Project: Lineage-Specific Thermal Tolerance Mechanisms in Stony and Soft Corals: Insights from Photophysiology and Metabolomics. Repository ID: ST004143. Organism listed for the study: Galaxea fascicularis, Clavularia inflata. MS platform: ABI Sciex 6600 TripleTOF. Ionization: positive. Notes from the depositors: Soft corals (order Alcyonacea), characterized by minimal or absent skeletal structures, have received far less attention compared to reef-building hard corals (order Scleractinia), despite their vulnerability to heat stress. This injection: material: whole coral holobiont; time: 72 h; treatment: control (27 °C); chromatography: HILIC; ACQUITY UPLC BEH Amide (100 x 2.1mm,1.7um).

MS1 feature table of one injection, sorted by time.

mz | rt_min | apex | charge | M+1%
107.060 | 1.44 | 1.0e6 | - | -
566.400 | 1.45 | 7.8e6 | 2 | 63
977.523 | 1.45 | 2.2e6 | 1 | 56
289.180 | 1.45 | 1.7e6 | - | -
415.135 | 1.45 | 1.6e6 | - | -
828.271 | 1.45 | 1.6e6 | - | -
212.093 | 1.45 | 1.1e6 | - | -
752.559 | 1.46 | 5.5e6 | - | -
554.493 | 1.46 | 4.4e6 | 1 | 38
774.549 | 1.46 | 3.4e6 | 1 | 49
533.371 | 1.46 | 2.3e6 | - | -
567.404 | 1.46 | 2.0e6 | - | -
380.280 | 1.46 | 1.7e6 | - | -
97.068 | 1.46 | 1.3e6 | - | -
960.567 | 1.46 | 1.2e6 | - | -
754.570 | 1.46 | 1.1e6 | - | -
974.582 | 1.47 | 1.4e7 | 1 | 54
972.568 | 1.47 | 1.1e7 | 1 | 64
572.504 | 1.47 | 1.0e7 | 1 | 42
734.557 | 1.47 | 8.4e6 | 1 | 49
96.956 | 1.47 | 2.2e6 | - | -
954.558 | 1.47 | 2.1e6 | 1 | 85
956.574 | 1.47 | 2.0e6 | 1 | 52
964.561 | 1.47 | 1.5e6 | - | -
319.113 | 1.48 | 2.4e6 | - | -
633.451 | 1.48 | 2.2e6 | - | -
738.549 | 1.48 | 2.1e6 | 1 | 48
519.356 | 1.48 | 1.5e6 | - | -
376.321 | 1.48 | 1.2e6 | - | -
951.508 | 1.48 | 1.2e6 | - | -
377.305 | 1.49 | 1.5e7 | 1 | 26
395.316 | 1.49 | 1.4e7 | 1 | 29
946.552 | 1.49 | 6.6e6 | 1 | 60
558.488 | 1.49 | 6.0e6 | 1 | 41
753.563 | 1.49 | 3.0e6 | - | -
953.520 | 1.49 | 2.3e6 | - | -
656.546 | 1.49 | 1.7e6 | - | -
607.436 | 1.49 | 1.7e6 | - | -
527.322 | 1.49 | 1.2e6 | - | -
948.567 | 1.50 | 1.0e7 | 1 | 62
